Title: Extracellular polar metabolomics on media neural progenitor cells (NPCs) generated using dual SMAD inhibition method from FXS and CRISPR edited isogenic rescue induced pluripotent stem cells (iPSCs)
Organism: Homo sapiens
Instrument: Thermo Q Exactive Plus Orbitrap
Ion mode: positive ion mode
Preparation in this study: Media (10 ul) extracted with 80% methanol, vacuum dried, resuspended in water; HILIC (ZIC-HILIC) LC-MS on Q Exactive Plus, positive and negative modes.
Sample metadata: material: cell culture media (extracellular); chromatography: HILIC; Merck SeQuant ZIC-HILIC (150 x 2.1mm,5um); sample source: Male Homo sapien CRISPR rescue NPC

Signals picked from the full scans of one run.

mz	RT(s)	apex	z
365.156	430	6.4e4	-
150.077	432	3.1e5	-
141.138	432	2.6e5	-
188.035	432	2.5e5	-
116.107	432	2.3e5	-
147.022	432	1.4e5	-
187.144	432	1.3e5	-
179.081	432	1.0e5	-
196.144	432	9.7e4	-
134.071	432	7.6e4	-
207.113	432	7.1e4	-
122.060	432	6.6e4	-
299.043	432	5.8e4	-
125.038	433	1.6e5	-
210.017	433	1.0e5	-
175.108	433	8.3e4	-
196.107	433	7.3e4	-
164.128	433	6.7e4	-
103.087	433	5.2e4	-
98.072	435	3.7e5	-
274.092	435	1.5e5	-
146.129	435	1.2e5	-
168.049	435	1.0e5	-
75.056	435	8.3e4	-
150.091	435	7.9e4	-
108.068	435	6.9e4	-
154.053	435	6.5e4	-
155.137	435	6.4e4	-
149.027	436	2.1e5	-
247.129	436	2.0e5	-
164.092	436	1.3e5	-
124.076	436	1.3e5	-
292.035	436	6.8e4	-
142.159	436	5.1e4	-
161.165	438	2.6e5	-
428.275	438	1.8e5	-
99.056	438	1.7e5	-
416.373	438	1.3e5	-
277.199	438	1.3e5	-
339.264	438	7.7e4	-
150.112	438	7.6e4	-
116.144	438	7.6e4	-
137.082	438	7.5e4	-
186.196	438	7.3e4	-
89.071	438	6.9e4	-
116.126	438	5.9e4	-
144.102	439	4.4e5	-
165.102	439	4.2e5	-
101.108	439	2.8e5	-
167.154	439	2.7e5	-
284.196	439	2.4e5	-
137.071	439	2.2e5	-
118.082	439	1.9e5	-
118.091	439	1.8e5	-
76.076	439	1.7e5	-
191.081	439	1.5e5	-
127.058	439	1.2e5	-
185.165	439	1.1e5	-
209.128	439	8.8e4	-
167.056	439	6.5e4	-
259.190	439	6.2e4	-
100.087	439	5.4e4	-
137.059	440	2.1e5	-
121.076	440	2.1e5	-
118.090	440	1.6e5	-
237.196	440	1.1e5	-
174.102	440	7.4e4	-
205.097	440	7.1e4	-
163.144	440	6.8e4	-
200.139	440	6.8e4	-
251.096	440	6.3e4	-
97.040	440	5.4e4	-
80.948	442	1.6e5	-
126.066	442	8.5e4	-
277.082	442	7.9e4	-
181.061	442	7.8e4	-
163.112	442	6.1e4	-
215.139	442	5.2e4	-
214.098	443	2.8e5	-
118.083	443	1.6e5	-
172.060	443	1.2e5	-
348.070	443	1.0e5	-
365.206	443	1.0e5	-
333.168	443	9.7e4	-
182.033	443	8.7e4	-
207.097	443	8.3e4	-
196.014	443	6.3e4	-
380.165	445	2.6e5	-
212.105	445	2.6e5	-
284.163	445	2.3e5	-
189.087	445	2.0e5	-
297.111	445	1.6e5	-
328.105	445	1.4e5	-
212.081	445	1.0e5	-
122.086	445	7.2e4	-
122.096	445	5.9e4	-
134.071	445	4.9e4	-
241.101	446	2.7e5	-
212.084	446	2.3e5	-
123.044	446	6.0e4	-
374.160	446	5.3e4	-
212.086	448	2.0e5	-
156.984	449	3.8e5	-
189.123	449	3.2e5	-
711.068	450	3.0e5	-
497.059	450	2.2e5	-
336.052	450	2.1e5	-
297.159	450	1.9e5	-
501.053	450	1.8e5	-
342.044	450	1.4e5	-
183.086	450	1.3e5	-
304.086	450	1.0e5	-
287.060	450	1.0e5	-
212.108	450	9.8e4	-
503.050	450	9.7e4	-
450.047	450	8.0e4	-
212.111	450	7.1e4	-
288.100	450	4.6e4	-
158.154	452	4.1e5	-
713.066	452	4.1e5	-
338.050	452	3.2e5	-
340.047	452	2.9e5	-
715.063	452	2.9e5	-
446.053	452	2.8e5	-
499.056	452	2.5e5	-
444.056	452	2.4e5	-
177.043	452	2.1e5	-
717.060	452	1.9e5	-
709.072	452	1.9e5	-
179.040	452	1.8e5	-
448.050	452	1.8e5	-
285.046	452	1.6e5	-
391.052	452	1.4e5	-
152.057	452	1.2e5	-
283.049	452	1.1e5	-
393.050	452	1.1e5	-
223.074	452	1.0e5	-
719.057	452	7.4e4	-
157.061	452	6.8e4	-
183.076	452	6.7e4	-
160.076	452	5.9e4	-
198.010	453	2.6e5	-
129.055	453	1.4e5	-
165.076	453	1.3e5	-
158.981	453	1.2e5	-
287.044	453	1.2e5	-
442.059	453	9.0e4	-
200.092	453	6.7e4	-
150.058	453	6.2e4	-
181.037	453	4.7e4	-
213.094	455	1.9e5	-
246.097	455	1.6e5	-
200.007	455	1.0e5	-
151.061	455	9.4e4	-
257.113	455	7.1e4	-
240.142	455	6.7e4	-
225.087	455	6.0e4	-
234.097	456	4.4e5	-
137.046	456	3.7e5	-
479.191	456	1.3e5	-
216.086	456	9.7e4	-
219.097	456	9.6e4	-
383.217	456	6.7e4	-
174.087	458	3.8e5	-
347.093	458	2.0e5	-
428.275	458	1.4e5	-
173.201	458	9.7e4	-
403.131	458	9.4e4	-
161.071	458	7.0e4	-
143.081	459	3.2e5	-
284.196	459	1.5e5	-
222.116	459	1.3e5	-
228.134	459	1.0e5	-
333.168	459	8.8e4	-
164.128	459	8.4e4	-
190.107	460	2.8e5	-
274.089	460	2.7e5	-
249.144	460	1.5e5	-
316.189	460	1.2e5	-
222.097	460	1.0e5	-
128.094	460	8.2e4	-
122.085	460	7.7e4	-
170.129	462	4.5e5	-
176.118	462	4.4e5	-
158.128	462	4.3e5	-
197.128	462	3.8e5	-
183.113	462	3.6e5	-
153.102	462	3.4e5	-
167.118	462	2.1e5	-
180.138	462	2.0e5	-
204.086	462	2.0e5	-
166.134	462	1.8e5	-
133.076	462	1.3e5	-
206.128	462	1.2e5	-
186.160	462	1.1e5	-
197.092	462	1.1e5	-
289.119	462	1.0e5	-
186.076	462	1.0e5	-
172.096	462	9.0e4	-
159.091	462	8.5e4	-
270.109	462	7.8e4	-
282.202	462	7.2e4	-
267.154	463	4.9e5	-
233.035	463	2.9e5	-
251.160	463	2.0e5	-
385.003	463	1.6e5	-
161.092	463	1.3e5	-
296.020	463	1.2e5	-
200.058	463	1.1e5	-
247.128	463	9.7e4	-
138.055	463	9.5e4	-
106.100	463	7.8e4	-
198.043	465	2.7e5	-
187.108	465	2.6e5	-
278.247	465	9.0e4	-
82.053	466	2.7e5	-
350.149	466	2.6e5	-
128.090	466	1.7e5	-
121.063	466	1.7e5	-
228.086	466	1.6e5	-
276.155	466	7.4e4	-
184.097	468	4.5e5	-
110.067	468	3.4e5	-
158.030	468	2.4e5	-
156.094	468	1.7e5	-
190.051	468	1.2e5	-
200.139	468	1.0e5	-
156.057	469	4.4e5	-
259.573	469	2.8e5	-
98.060	469	2.5e5	-
139.050	469	2.3e5	-
213.090	469	1.6e5	-
196.039	469	1.6e5	-
212.212	469	1.4e5	-
322.098	469	1.4e5	-
234.054	469	1.3e5	-
287.028	469	1.1e5	-
110.034	469	1.0e5	-
290.170	469	1.0e5	-
186.196	469	9.9e4	-
194.032	470	3.2e5	-
182.092	470	2.9e5	-
247.106	470	2.3e5	-
199.056	470	2.3e5	-
190.055	470	2.2e5	-
394.175	470	2.0e5	-
150.077	470	1.8e5	-
518.139	470	1.5e5	-
169.541	470	1.4e5	-
338.075	470	1.2e5	-
289.137	470	1.2e5	-
168.065	470	1.1e5	-
297.111	472	2.5e5	-
138.066	472	2.4e5	-
367.164	472	1.9e5	-
367.065	472	1.8e5	-
209.033	472	1.6e5	-
153.121	472	1.3e5	-
312.212	472	1.1e5	-
248.113	472	1.0e5	-
75.057	472	9.4e4	-
89.108	473	3.8e5	-
255.154	473	3.3e5	-
200.066	473	1.9e5	-
252.191	473	1.5e5	-
146.129	473	1.2e5	-
136.087	475	5.2e5	-
156.087	475	4.5e5	-
300.119	475	3.6e5	-
156.089	475	3.4e5	-
166.086	475	3.4e5	-
168.113	475	2.1e5	-
96.064	475	2.1e5	-
272.160	475	1.8e5	-
204.179	475	1.5e5	-
245.139	475	1.4e5	-
314.170	475	1.4e5	-
231.153	475	1.3e5	-
278.111	475	1.2e5	-
435.057	475	1.2e5	-
383.115	475	1.1e5	-
340.111	475	1.1e5	-
189.113	476	5.2e5	-
256.129	476	4.1e5	-
141.066	476	2.7e5	-
225.144	476	2.6e5	-
204.113	476	2.4e5	-
264.097	476	2.4e5	-
232.040	476	2.3e5	-
152.082	476	2.3e5	-
296.066	476	2.0e5	-
204.124	476	1.9e5	-
244.079	476	1.8e5	-
122.071	476	1.8e5	-
192.076	476	1.8e5	-
253.022	476	1.8e5	-
143.019	476	1.6e5	-
150.102	476	1.6e5	-
215.139	476	1.5e5	-
161.128	476	1.3e5	-
124.076	476	1.2e5	-
106.099	476	1.2e5	-
225.123	476	9.4e4	-
141.051	476	8.0e4	-
206.024	477	4.3e5	-
239.032	477	3.7e5	-
218.092	477	2.8e5	-
282.108	477	2.8e5	-
196.108	477	2.6e5	-
227.129	477	2.4e5	-
155.045	477	2.2e5	-
136.048	477	2.0e5	-
73.085	477	1.9e5	-
193.154	477	1.8e5	-
211.552	477	1.8e5	-
216.066	477	1.6e5	-
174.102	477	1.5e5	-
228.097	477	1.3e5	-
272.112	477	1.2e5	-
198.076	477	1.1e5	-
292.186	477	9.7e4	-
181.028	479	3.6e5	-
280.092	479	3.3e5	-
97.029	479	2.1e5	-
184.045	479	1.8e5	-
215.556	479	1.6e5	-
172.096	479	1.3e5	-
469.079	479	1.3e5	-
282.086	479	1.3e5	-
253.147	479	1.2e5	-
296.020	479	1.1e5	-
315.107	479	1.1e5	-
188.139	479	9.9e4	-
185.164	479	8.3e4	-
151.039	480	5.0e5	-
198.097	480	3.9e5	-
142.134	480	3.2e5	-
390.105	480	2.2e5	-
386.146	480	1.3e5	-
133.076	480	1.2e5	-
527.138	480	9.0e4	-
252.048	482	4.1e5	-
358.218	482	2.9e5	-
300.155	482	2.3e5	-
236.103	482	1.9e5	-
175.119	482	1.8e5	-
236.091	482	1.6e5	-
232.137	482	1.3e5	-
105.111	482	1.0e5	-
140.002	483	3.5e5	-
172.060	483	3.2e5	-
183.047	483	2.2e5	-
349.109	483	2.2e5	-
254.102	483	2.0e5	-
211.069	483	2.0e5	-
149.128	483	1.6e5	-
146.980	483	1.4e5	-
231.181	483	1.4e5	-
112.112	483	1.3e5	-
413.212	485	3.1e5	-
365.086	485	2.7e5	-
145.050	485	2.4e5	-
339.373	485	1.6e5	-
168.065	485	1.0e5	-
493.145	486	2.6e5	-
91.029	486	2.3e5	-
266.171	486	2.1e5	-
148.042	486	2.1e5	-
287.121	486	1.6e5	-
188.091	486	1.2e5	-
222.116	486	1.1e5	-
353.074	487	1.2e5	-
348.070	487	1.2e5	-
130.062	489	4.4e5	-
130.034	489	4.0e5	-
82.066	489	2.6e5	-
129.139	489	2.1e5	-
385.175	489	1.8e5	-
372.318	489	1.5e5	-
209.092	489	1.3e5	-
134.117	489	1.3e5	-
147.018	490	4.5e5	-
147.133	490	3.9e5	-
265.139	490	3.7e5	-
126.022	490	3.6e5	-
95.013	490	2.5e5	-
226.049	490	2.2e5	-
306.181	490	1.6e5	-
315.127	490	1.5e5	-
154.086	490	1.4e5	-
118.123	490	1.2e5	-
477.162	492	4.0e5	-
254.149	492	2.9e5	-
223.165	492	2.6e5	-
266.149	492	2.3e5	-
85.051	492	2.2e5	-
186.076	492	2.0e5	-
81.034	492	1.7e5	-
189.159	492	1.5e5	-
202.118	492	1.4e5	-
